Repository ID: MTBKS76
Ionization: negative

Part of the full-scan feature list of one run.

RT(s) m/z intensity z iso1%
1656 635.256 1.2e3 - -
1658 433.208 1.8e3 - -
1658 322.123 1.5e3 - -
1658 364.893 1.5e3 - -
1658 1049.296 1.5e3 - -
1663 577.252 8.8e3 1 31
1663 1314.601 3.2e3 - -
1663 645.240 1.6e3 - -
1666 311.114 5.0e3 - -
1666 354.937 3.8e3 - -
1666 355.104 2.7e3 - -
1666 432.225 2.1e3 - -
1666 423.092 1.9e3 - -
1666 531.136 1.2e3 - -
1669 741.227 2.1e3 - -
1669 613.215 1.9e3 - -
1674 485.165 4.1e3 1 20
1674 591.142 1.9e3 - -
1674 583.205 1.6e3 - -
1674 593.139 1.3e3 - -
1680 681.348 4.3e3 1 37
1682 798.335 4.1e3 1 33
1682 622.255 1.3e3 - -
1682 174.052 1.2e3 - -
1685 525.197 3.3e3 1 24
1685 547.241 2.2e3 - -
1685 631.174 1.9e3 - -
1688 413.204 2.4e3 - -
1688 437.667 1.5e3 - -
1691 559.208 3.3e3 1 28
1693 345.156 1.9e3 - -
1693 464.909 1.8e3 1 16
1696 493.193 1.7e3 - -
1699 441.199 5.1e3 1 19
1699 839.190 1.6e3 - -
1699 1110.540 1.5e3 1 72
1699 516.246 1.3e3 1 21
1702 771.202 3.7e3 - -
1702 567.211 3.2e3 1 30
1702 996.342 1.8e3 1 52
1702 411.130 1.4e3 - -
1704 597.184 1.2e4 1 32
1704 627.232 3.1e3 1 27
1704 665.172 1.7e3 - -
1704 581.226 1.3e3 - -
1707 862.378 4.5e3 - -
1707 466.192 1.6e3 - -
1710 361.151 7.0e3 - -
1710 429.139 1.3e3 - -
1713 1128.551 2.7e3 1 62
1713 637.180 1.3e3 - -
1715 739.160 7.6e3 1 35
1715 555.166 5.3e3 1 29
1715 282.597 5.0e3 - -
1715 867.391 4.0e3 1 44
1715 701.171 3.4e3 - -
1715 868.301 2.6e3 - -
1715 188.400 2.0e3 - -
1715 623.154 1.7e3 - -
1715 609.219 1.6e3 1 32
1715 807.148 1.2e3 - -
1715 809.145 1.2e3 - -
1718 695.154 2.4e3 - -
1718 461.168 2.2e3 - -
1721 1095.549 1.5e3 - -
1723 829.119 1.5e4 1 32
1723 645.125 1.2e4 1 34
1723 203.051 1.1e4 3 26
1723 791.130 5.9e3 - -
1723 785.113 5.7e3 1 46
1723 461.240 5.2e3 - -
1723 958.260 5.2e3 1 42
1723 300.028 4.7e3 - -
1723 708.065 4.0e3 1 59
1723 689.075 3.3e3 - -
1723 179.056 3.1e3 - -
1723 713.112 3.0e3 - -
1723 691.073 2.9e3 - -
1723 853.100 2.9e3 - -
1723 897.107 2.8e3 1 46
1723 739.106 2.5e3 - -
1723 745.124 1.7e3 - -
1723 607.132 1.6e3 - -
1723 667.108 1.6e3 - -
1723 361.572 1.5e3 - -
1723 641.174 1.5e3 - -
1723 301.035 1.3e3 - -
1726 207.060 3.4e3 - -
1726 162.954 2.7e3 - -
1728 405.177 4.9e3 - -
1731 1026.350 3.0e3 1 59
1731 1110.540 2.1e3 - -
1731 947.452 1.3e3 - -
1736 760.826 1.1e4 2 86
1736 996.340 6.2e3 1 45
1739 595.204 1.5e4 1 30
1739 1157.528 7.8e3 1 49
1739 663.192 1.8e3 - -
1739 907.327 1.7e3 - -
1739 429.177 1.6e3 - -
1739 597.222 1.4e3 - -
1744 1162.532 3.8e3 1 59
1744 432.225 3.1e3 1 27
1744 569.225 1.4e3 - -
1747 361.151 1.3e3 - -
1755 391.198 2.3e3 - -
1758 498.236 3.5e3 1 20
1758 1312.589 2.2e3 1 59
1758 419.193 2.0e3 - -
1758 627.232 1.4e3 - -
1761 539.176 1.1e4 1 22
1761 485.165 9.9e3 1 22
1761 637.149 5.5e3 1 22
1761 645.154 5.4e3 1 32
1761 587.200 3.5e3 1 26
1761 461.159 2.9e3 - -
1761 235.595 2.9e3 - -
1761 553.153 2.4e3 - -
1761 453.154 2.2e3 - -
1761 835.360 2.0e3 1 47
1761 774.296 1.8e3 - -
1761 766.290 1.8e3 1 43
1761 881.480 1.7e3 1 33
1761 547.137 1.7e3 - -
1761 843.370 1.7e3 - -
1761 659.131 1.6e3 - -
1761 601.147 1.5e3 - -
1761 331.177 1.5e3 - -
1761 661.128 1.2e3 - -
1763 607.164 1.6e3 - -
1766 606.221 2.3e3 - -
1775 516.246 2.4e3 - -
1775 266.188 1.9e3 - -
1775 312.193 1.6e3 - -
1777 444.167 3.3e3 1 31
1777 490.173 3.0e3 1 34
1777 613.216 1.9e3 - -
1777 403.123 1.7e3 - -
1780 425.183 3.7e3 - -
1780 545.262 3.4e3 1 37
1780 291.145 3.3e3 - -
1780 533.189 2.6e3 - -
1780 696.290 2.2e3 1 40
1780 335.135 2.1e3 - -
1780 263.129 1.5e3 - -
1786 523.220 1.2e3 - -
1789 569.226 4.7e3 1 27
1789 395.193 1.5e3 - -
1791 1151.539 1.5e3 - -
1794 474.178 2.3e3 - -
1797 520.184 6.0e3 1 24
1797 457.209 5.6e3 1 22
1797 497.168 4.3e3 - -
1797 607.205 4.1e3 1 42
1797 597.220 1.8e3 - -
1797 314.950 1.8e3 - -
1797 588.171 1.7e3 - -
1797 525.196 1.2e3 - -
1800 741.312 3.7e3 1 39
1800 831.350 1.5e3 - -
1800 418.905 1.3e3 - -
1802 713.793 9.4e3 2 73
1802 657.300 9.2e3 2 52
1802 766.782 6.5e3 2 70
1802 1304.562 6.3e3 1 68
1802 674.785 5.5e3 2 77
1802 867.389 4.4e3 1 27
1802 1268.590 3.8e3 1 87
1802 1092.527 3.4e3 1 46
1802 1350.524 3.0e3 - -
1802 1488.562 2.5e3 - -
1802 339.900 2.5e3 - -
1802 701.812 2.2e3 - -
1802 174.956 2.1e3 - -
1802 656.796 2.0e3 - -
1802 340.151 1.8e3 - -
1802 1365.981 1.7e3 - -
1802 706.254 1.6e3 - -
1802 287.953 1.5e3 - -
1804 248.961 3.0e3 - -
1804 461.240 2.8e3 - -
1804 735.309 1.6e3 - -
1804 1182.563 1.4e3 - -
1804 593.283 1.3e3 - -
1809 377.182 1.6e3 - -
1812 589.191 1.3e3 - -
1815 521.204 9.8e3 1 30
1815 635.197 6.6e3 1 31
1815 741.174 3.3e3 1 36
1815 557.180 2.9e3 - -
1815 1221.544 2.3e3 - -
1815 283.605 1.5e3 - -
1815 1142.521 1.4e3 - -
1817 579.173 6.7e3 1 31
1817 533.167 2.2e3 - -
1820 429.177 3.3e3 - -
1820 397.154 2.1e3 - -
1820 589.162 2.0e3 - -
1820 591.159 1.2e3 - -
1820 627.325 1.2e3 - -
1823 483.186 3.3e3 - -
1823 350.161 2.0e3 - -
1825 473.204 3.5e3 1 23
1828 623.163 1.7e3 - -
1828 180.973 1.6e3 - -
1831 417.177 7.3e3 1 22
1831 1180.543 5.6e3 1 67
1831 373.187 4.8e3 - -
1831 542.166 2.1e3 - -
1831 1102.526 1.8e3 - -
1831 1066.552 1.5e3 - -
1833 474.178 6.9e3 1 28
1833 520.184 5.3e3 1 22
1833 512.223 4.5e3 - -
1833 618.200 3.0e3 - -
1833 711.252 2.3e3 - -
1833 485.165 2.1e3 - -
1833 641.211 1.9e3 - -
1833 398.230 1.8e3 - -
1833 312.124 1.2e3 - -
1836 312.193 1.0e4 1 17
1836 863.395 5.3e3 1 36
1836 1142.520 5.0e3 1 52
1836 364.086 4.1e3 - -
1836 384.189 2.6e3 - -
1836 1288.523 2.6e3 1 59
1836 620.197 1.9e3 - -
1836 514.230 1.8e3 - -
1836 615.298 1.5e3 - -
1836 609.184 1.5e3 - -
1836 478.079 1.4e3 - -
1838 266.188 1.0e4 1 17
1838 576.276 5.5e3 2 57
1838 1326.516 4.5e3 1 75
1838 1213.680 3.7e3 - -
1838 1106.543 3.7e3 1 50
1838 366.084 2.9e3 - -
1838 380.181 2.6e3 - -
1838 374.201 2.5e3 - -
1838 486.158 2.3e3 - -
1838 410.034 1.9e3 - -
1838 1282.509 1.8e3 - -
1838 408.036 1.5e3 - -
1838 488.155 1.5e3 - -
1840 550.194 1.8e3 - -
1843 595.205 3.4e3 1 36
1843 484.078 2.4e3 - -
1843 492.152 2.2e3 - -
1843 533.168 1.7e3 - -
1849 1345.635 1.2e4 1 70
1849 394.108 1.2e4 - -
1849 718.318 7.2e3 2 67
1849 1391.641 3.5e3 1 63
1849 479.160 1.9e3 - -
1849 456.182 1.3e3 - -
1849 695.317 1.3e3 - -
1851 545.262 3.2e3 - -
1851 763.284 2.3e3 - -
1854 498.236 1.2e4 1 24
1854 1084.515 4.4e3 1 59
1854 348.920 4.3e3 - -
1854 160.957 4.0e3 - -
1854 566.223 2.1e3 - -
1856 1268.511 5.4e3 1 76
1856 547.273 3.8e3 2 48
1856 1048.537 3.2e3 1 59
1856 1230.521 2.0e3 1 61
1856 1224.506 1.8e3 1 62
1856 364.854 1.6e3 3 47
1856 1092.530 1.3e3 - -
1856 1128.465 1.3e3 - -
1856 1130.466 1.2e3 - -
1859 1111.525 8.2e3 1 43
1861 429.141 3.7e3 1 29
1861 685.274 1.4e3 - -
1865 429.178 3.8e3 - -
1865 593.283 1.3e3 - -
1867 471.152 1.4e3 - -
1870 521.168 1.5e3 - -
1870 393.214 1.4e3 - -
1873 1162.534 1.4e4 1 54
1873 286.950 1.2e4 - -
1873 1268.511 3.7e3 1 63
1873 547.275 2.2e3 - -
1876 949.470 1.2e4 1 51
1876 566.198 3.2e3 1 17
1876 1084.515 2.7e3 1 58
1876 567.173 2.1e3 - -
1876 633.182 1.8e3 - -
1876 245.093 1.5e3 - -
1876 519.189 1.4e3 - -
1876 1224.504 1.4e3 - -
1876 289.083 1.4e3 - -
1876 1017.458 1.3e3 - -
1878 1152.550 6.3e3 1 60
1878 444.091 1.6e3 - -
1881 174.956 1.8e3 - -
1881 461.240 1.3e3 - -
1884 1078.549 5.6e3 1 65
1884 643.226 4.7e3 1 29
1886 160.957 3.8e3 - -
1886 707.146 3.2e3 1 38
1886 497.167 2.1e3 - -
1886 813.124 1.4e3 - -
1889 625.216 9.9e3 1 31
1889 1178.527 8.7e3 1 56
1889 1100.511 2.2e3 - -
1889 296.577 2.1e3 - -
1889 1284.506 2.0e3 - -
1889 1064.534 1.6e3 - -
1889 1286.505 1.5e3 - -
1889 629.130 1.3e3 - -
1892 1170.562 1.1e4 1 52
1892 579.210 4.8e3 1 36
1892 440.929 3.6e3 1 21
1894 814.346 3.9e3 1 38
1897 543.246 3.7e3 1 28
1903 1124.556 5.9e3 1 52
1903 180.973 1.4e3 - -
1908 1152.551 9.9e3 1 61
1908 417.177 6.3e3 1 23
1908 710.268 3.6e3 1 34
1908 373.187 3.3e3 - -
1908 586.206 2.7e3 1 30
1908 907.329 1.9e3 - -
1908 554.179 1.7e3 - -
1908 485.165 1.6e3 - -
1908 174.956 1.5e3 - -
1908 174.052 1.2e3 - -
1911 977.464 1.8e3 - -
1911 623.164 1.6e3 - -
1914 657.150 1.6e3 - -
1917 483.186 7.0e3 1 21
1917 589.163 5.6e3 1 25
1917 429.178 4.9e3 1 19
1917 207.599 2.0e3 - -
1917 405.169 1.8e3 - -
1917 551.174 1.7e3 - -
1917 718.304 1.6e3 - -
1920 207.060 2.9e3 - -
1920 595.205 1.6e3 - -
1920 715.264 1.4e3 - -
1923 557.262 2.8e3 - -
1923 616.254 1.3e3 - -
1932 949.471 1.1e4 1 50
1932 462.911 3.6e3 - -
1932 798.339 3.1e3 2 89
1932 188.400 2.0e3 - -
1932 775.335 1.4e3 - -
1935 739.160 9.6e3 1 40
1935 555.165 6.7e3 1 24
1935 1213.594 6.6e3 1 65
1935 339.124 6.5e3 1 24
1935 282.598 4.8e3 - -
1935 701.171 3.5e3 1 28
1935 1259.601 3.5e3 1 63
1935 519.189 3.1e3 - -
1935 652.297 3.0e3 2 53
1935 868.301 3.0e3 1 34
1935 597.184 2.2e3 - -
1935 609.221 2.1e3 1 30
1935 807.149 1.7e3 1 40
1935 623.153 1.3e3 - -
1935 587.177 1.3e3 - -
1935 599.115 1.3e3 - -
1937 1126.572 7.7e3 1 62
1937 695.153 1.7e3 - -
1937 1061.244 1.4e3 - -
1940 1150.534 7.8e3 1 56
1940 397.155 4.6e3 1 17
1940 503.178 2.2e3 - -
1940 723.291 1.6e3 - -
1945 1162.532 8.0e3 1 55
1945 1268.511 2.0e3 - -
1945 1084.515 2.0e3 - -
1945 617.210 1.5e3 - -
1945 547.274 1.4e3 - -
1948 1113.538 1.5e3 - -
1951 373.141 7.1e3 1 19
1951 328.119 4.3e3 1 16
1951 419.147 3.7e3 1 23
1951 374.125 3.1e3 - -
1951 487.134 1.9e3 - -
1953 1182.560 6.3e3 1 64
1953 479.251 2.3e3 - -
1953 531.209 1.2e3 - -
1962 609.221 2.9e3 - -
1962 377.182 1.8e3 - -
1967 1111.523 1.3e3 - -
1973 962.501 8.0e3 1 57
1973 481.176 3.1e3 - -
1975 691.264 4.4e3 1 32
1975 1017.457 4.4e3 - -
1975 795.313 1.6e3 - -
1978 1135.665 2.7e3 - -
1978 661.406 2.5e3 - -
1978 457.209 1.6e3 - -
1980 1050.554 1.3e4 1 53
1980 1086.528 1.1e4 1 69
1980 1226.520 7.7e3 1 49
